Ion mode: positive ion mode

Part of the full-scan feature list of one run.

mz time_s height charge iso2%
478.257 706 2.5e1 - -
333.135 706 1.8e1 - -
306.265 707 1.4e1 - -
139.989 708 3.8e1 - -
454.268 708 7.2e1 - -
158.964 708 4.3e1 - -
115.969 708 2.4e1 - -
112.516 708 1.7e1 - -
100.510 709 2.8e1 - -
182.967 709 1.9e1 - -
141.959 710 2.4e1 - -
139.992 710 3.8e1 - -
158.003 711 2.7e1 - -
472.227 713 1.9e1 - -
508.240 713 2.0e1 - -
486.115 713 1.9e1 - -
487.115 714 2.9e1 - -
366.356 714 1.4e1 - -
529.219 714 3.9e1 - -
130.973 714 1.4e1 - -
415.203 715 8.2e1 1 -
491.117 715 1.8e1 - -
455.187 715 8.1e1 1 -
261.214 715 7.3e1 - -
113.969 715 3.4e1 - -
253.040 715 1.8e1 - -
865.391 716 4.1e1 - -
112.521 716 1.7e1 - -
489.116 717 3.5e1 - -
113.020 718 2.0e1 - -
143.960 719 2.2e1 - -
158.962 719 5.2e1 - -
184.983 720 3.0e1 - -
261.211 721 2.4e1 - -
484.353 721 3.7e1 - -
130.967 722 1.5e1 - -
840.428 722 1.4e1 - -
445.283 723 4.4e1 - -
366.305 723 3.2e1 - -
115.969 723 3.0e1 - -
677.315 723 2.5e1 - -
423.311 723 2.0e1 - -
380.309 724 5.4e1 - -
379.283 724 3.8e1 - -
410.327 724 2.1e1 - -
165.981 724 1.4e1 - -
128.951 726 1.6e1 - -
839.411 726 1.5e1 - -
143.961 726 3.0e1 - -
115.969 727 2.1e1 - -
886.461 727 1.5e1 - -
476.247 727 3.6e1 - -
112.522 727 2.0e1 - -
679.357 727 1.5e1 - -
436.256 728 6.2e1 - -
161.094 729 2.7e1 - -
949.538 729 1.8e1 - -
297.129 730 3.3e1 2 -
596.225 730 2.1e1 - -
598.235 731 4.6e1 - -
399.238 731 3.2e1 - -
298.127 731 1.9e1 - -
839.426 731 1.5e1 - -
619.235 731 2.8e1 - -
481.273 731 2.5e1 - -
141.966 732 3.8e1 - -
513.278 732 2.8e1 - -
539.281 732 1.8e1 - -
143.961 733 3.5e1 - -
355.267 733 1.6e1 - -
158.001 733 2.0e1 - -
415.201 734 4.4e1 - -
112.524 734 1.8e1 - -
154.984 734 1.8e1 - -
277.198 734 3.8e1 - -
165.990 734 1.7e1 - -
412.184 735 2.5e1 - -
415.206 735 5.0e1 - -
186.967 735 3.3e1 - -
544.293 736 3.5e1 - -
336.244 736 1.5e1 - -
317.187 736 1.4e1 - -
335.245 737 5.6e1 - -
115.969 737 2.1e1 - -
184.982 738 4.2e1 - -
455.178 738 2.0e1 - -
145.956 741 2.1e1 - -
115.967 741 2.8e1 - -
241.880 741 2.0e1 - -
186.979 741 1.9e1 - -
130.972 741 1.6e1 - -
182.964 742 2.6e1 - -
529.214 744 3.3e1 - -
140.996 744 3.1e1 - -
112.518 744 1.8e1 - -
158.965 745 4.3e1 - -
113.967 745 3.2e1 - -
243.878 745 1.7e1 - -
100.513 747 4.6e1 - -
415.199 747 2.4e1 - -
839.429 747 2.3e1 - -
158.961 748 4.4e1 - -
184.982 749 3.9e1 - -
539.280 751 3.0e1 - -
113.969 751 3.0e1 - -
139.987 752 4.7e1 - -
243.877 754 1.9e1 - -
149.024 755 5.3e1 - -
301.125 755 3.1e1 - -
139.990 756 5.5e1 - -
112.521 757 2.5e1 - -
840.432 757 1.7e1 - -
340.333 757 1.9e1 - -
143.965 758 3.7e1 - -
340.346 758 2.2e1 - -
141.961 759 3.3e1 - -
839.443 759 2.5e1 - -
157.999 760 2.0e1 - -
637.163 761 1.7e1 - -
113.019 761 2.4e1 - -
139.991 762 5.0e1 - -
141.959 762 3.1e1 - -
433.207 762 1.5e1 - -
581.264 762 1.4e1 - -
141.989 763 2.0e1 - -
143.962 763 4.2e1 - -
140.998 763 2.3e1 - -
186.948 764 1.5e1 - -
113.967 765 2.7e1 - -
112.519 765 2.2e1 - -
340.341 765 2.2e1 - -
588.322 766 7.0e1 - -
110.023 766 2.7e1 - -
622.321 766 4.9e1 - -
115.968 766 2.6e1 - -
158.965 767 3.9e1 - -
471.222 767 1.6e1 - -
340.337 768 3.3e1 - -
115.966 768 2.6e1 - -
489.226 769 4.6e1 - -
243.874 769 1.7e1 - -
141.961 770 2.7e1 - -
137.967 770 1.4e1 - -
335.245 770 5.2e1 - -
335.240 772 4.9e1 - -
110.021 772 2.7e1 - -
165.987 772 2.0e1 - -
113.970 773 2.2e1 - -
471.228 773 1.6e1 - -
471.121 773 2.2e1 - -
473.123 773 2.2e1 - -
840.430 773 1.5e1 - -
510.260 774 4.2e1 - -
566.162 774 2.7e1 - -
302.965 774 1.8e1 - -
563.171 774 2.6e1 - -
1039.456 774 1.4e1 - -
473.241 775 6.6e1 - -
115.971 775 2.6e1 - -
263.229 775 1.6e1 - -
491.239 775 8.5e1 - -
565.168 775 5.5e1 1 -
141.968 775 3.5e1 - -
111.521 775 3.2e1 - -
667.079 776 1.4e1 - -
145.959 776 2.2e1 - -
243.870 776 1.5e1 - -
100.015 777 1.6e1 - -
473.124 777 2.4e1 - -
128.960 777 1.4e1 - -
340.340 778 2.9e1 - -
115.967 778 2.1e1 - -
228.224 778 1.6e1 - -
334.300 778 2.6e1 - -
112.522 778 2.5e1 - -
719.311 778 1.6e1 - -
511.314 779 2.3e1 - -
335.246 780 5.9e1 - -
747.353 780 2.0e1 - -
111.524 780 3.9e1 - -
622.336 780 2.6e1 - -
829.399 780 1.7e1 - -
840.430 780 1.5e1 - -
466.185 781 6.3e1 - -
139.990 781 6.3e1 - -
927.366 781 2.8e1 - -
829.363 781 2.3e1 - -
890.478 781 8.4e1 1 33
693.397 781 5.4e1 1 -
588.323 781 4.7e1 - -
660.306 781 3.3e1 - -
875.445 781 2.6e1 - -
186.976 782 2.5e1 - -
184.980 783 4.3e1 - -
340.347 783 2.8e1 - -
839.420 783 2.7e1 - -
165.986 783 1.5e1 - -
145.954 783 2.0e1 - -
634.390 783 1.4e1 - -
140.999 784 2.8e1 - -
115.970 785 2.8e1 - -
466.694 786 2.9e1 - -
154.967 786 1.6e1 - -
874.438 786 5.2e1 - -
143.965 786 3.6e1 - -
545.344 786 3.2e1 - -
101.075 786 1.8e1 - -
595.257 787 5.6e1 - -
111.527 787 3.9e1 - -
464.186 787 3.2e1 - -
340.338 787 2.7e1 - -
113.966 787 2.6e1 - -
694.402 787 2.2e1 - -
165.988 787 1.7e1 - -
897.410 787 4.7e1 - -
182.966 787 3.0e1 - -
271.174 787 2.5e1 - -
927.355 787 2.1e1 - -
683.301 787 1.6e1 - -
157.997 787 1.5e1 - -
533.361 788 1.7e1 - -
928.343 788 1.4e1 - -
682.283 788 2.0e1 - -
335.240 789 4.2e1 - -
353.250 790 8.5e1 - -
493.129 790 4.3e1 - -
158.962 790 2.5e1 - -
489.134 791 3.4e1 - -
269.958 792 1.5e1 - -
100.019 792 1.4e1 - -
851.395 792 1.7e1 - -
101.074 792 1.5e1 - -
493.138 793 4.3e1 - -
113.019 793 2.5e1 - -
923.310 793 1.6e1 - -
117.967 793 1.5e1 - -
925.327 794 3.2e1 - -
173.019 794 2.1e1 - -
463.260 794 2.0e1 - -
871.441 794 1.9e1 - -
339.256 794 2.6e1 - -
419.235 794 2.3e1 - -
145.956 794 2.0e1 - -
395.049 795 2.2e1 - -
113.969 795 1.9e1 - -
140.998 795 2.6e1 - -
895.355 796 1.9e1 - -
491.133 796 8.1e1 1 -
436.229 796 3.5e1 - -
264.236 797 1.9e1 - -
110.021 797 2.1e1 - -
112.520 798 2.6e1 - -
839.431 798 2.5e1 - -
245.872 798 1.4e1 - -
141.961 798 3.0e1 - -
184.985 799 4.8e1 - -
100.016 799 1.6e1 - -
143.961 799 4.9e1 - -
182.967 799 3.5e1 - -
142.996 800 1.7e1 - -
141.982 801 3.0e1 - -
353.252 802 6.3e1 - -
339.271 802 1.7e1 - -
353.246 803 4.8e1 - -
182.963 803 2.2e1 - -
509.257 803 2.0e1 - -
115.967 803 2.5e1 - -
869.426 803 1.8e1 - -
113.017 804 2.8e1 - -
840.433 805 1.5e1 - -
607.127 805 1.4e1 - -
336.305 806 3.5e1 - -
509.248 806 3.4e1 - -
484.248 806 4.2e1 - -
457.204 806 3.6e1 - -
839.418 806 2.4e1 - -
110.022 806 2.1e1 - -
917.439 807 8.0e1 - -
685.064 807 2.1e1 - -
223.987 807 2.1e1 - -
243.875 807 1.9e1 - -
619.062 807 1.4e1 - -
111.121 808 2.2e1 - -
780.247 808 1.8e1 - -
165.983 808 1.4e1 - -
100.014 808 1.5e1 - -
540.150 809 8.0e1 - -
537.153 809 6.1e1 - -
582.147 809 1.5e1 - -
304.959 809 5.3e1 - -
918.438 809 3.8e1 - -
973.358 809 2.6e1 - -
781.249 809 2.5e1 1 -
543.149 809 2.4e1 - -
1020.352 809 2.2e1 - -
711.147 810 6.9e1 - -
491.244 810 6.3e1 - -
271.085 810 6.2e1 - -
988.437 810 5.8e1 - -
578.153 810 5.3e1 - -
473.235 810 4.7e1 1 -
579.147 810 2.2e1 - -
417.219 810 4.7e1 - -
531.225 810 2.4e1 - -
513.196 810 2.1e1 - -
491.237 811 5.8e1 - -
529.339 811 4.2e1 - -
300.965 811 3.3e1 - -
435.219 811 2.2e1 - -
339.263 811 1.8e1 - -
947.433 811 6.4e1 1 -
1023.362 811 6.4e1 - -
1503.571 811 4.1e1 1 65
685.057 811 2.1e1 - -
540.643 811 1.9e1 - -
1009.386 811 1.7e1 - -
540.159 812 8.1e1 - -
1022.374 812 7.0e1 - -
917.443 812 7.0e1 - -
291.594 812 4.6e1 - -
528.287 812 4.5e1 - -
536.147 812 4.2e1 - -
512.686 812 3.1e1 - -
543.138 812 2.3e1 - -
1506.574 812 1.8e1 - -
713.142 813 4.2e1 - -
1024.374 813 4.1e1 - -
1019.352 813 3.8e1 - -
639.074 813 3.5e1 - -
1025.361 813 2.2e1 - -
271.086 813 6.3e1 - -
529.348 813 4.2e1 - -
538.149 813 3.5e1 - -
888.446 813 3.4e1 - -
141.987 813 3.1e1 - -
780.247 813 2.5e1 - -
539.647 813 2.0e1 - -
1501.578 813 1.5e1 - -
580.169 814 2.7e1 - -
313.245 814 6.7e1 - -
182.958 814 2.6e1 - -
270.590 815 3.3e1 - -
673.385 815 1.6e1 - -
537.151 815 5.0e1 - -
270.585 815 2.7e1 - -
457.199 816 2.6e1 - -
435.225 816 3.0e1 - -
271.585 816 1.7e1 - -
641.063 817 2.1e1 - -
101.073 817 1.8e1 - -
304.957 818 3.4e1 - -
158.967 818 2.1e1 - -
140.995 818 4.0e1 - -
973.332 818 1.8e1 - -
138.974 818 1.5e1 - -
534.251 819 4.5e1 - -
145.957 819 2.3e1 - -
263.223 820 3.4e1 - -
223.984 820 2.3e1 - -
839.422 820 2.4e1 - -
113.017 821 3.1e1 - -
591.040 822 1.4e1 - -
840.424 823 1.5e1 - -
277.203 823 5.3e1 - -
457.196 823 4.3e1 - -
115.967 823 3.6e1 - -
333.116 823 2.7e1 - -
376.307 824 2.0e1 - -
482.301 824 1.9e1 - -
101.074 825 1.8e1 - -
319.286 825 1.7e1 - -
895.364 826 1.5e1 - -
545.349 826 3.9e1 - -
743.413 826 1.9e1 - -
101.016 827 1.5e1 - -
563.351 827 2.6e1 - -
599.381 828 1.6e1 - -
243.878 828 5.3e1 - -
165.989 829 2.2e1 - -
110.022 829 2.1e1 - -
223.983 831 2.1e1 - -
747.364 832 2.7e1 - -
241.879 832 1.8e1 - -
338.266 833 2.2e1 - -
186.977 833 3.0e1 - -
491.137 834 2.5e1 - -
165.986 834 1.5e1 - -
111.523 834 5.6e1 - -
115.970 835 2.6e1 - -
184.979 836 6.4e1 - -
457.200 837 2.7e1 - -
186.973 838 3.8e1 - -
145.954 838 3.0e1 - -
165.992 838 1.7e1 - -
156.986 838 1.4e1 - -
284.896 839 1.7e1 - -
143.962 839 7.2e1 - -
633.373 839 2.2e1 - -
113.019 840 3.9e1 - -
599.362 840 2.5e1 - -
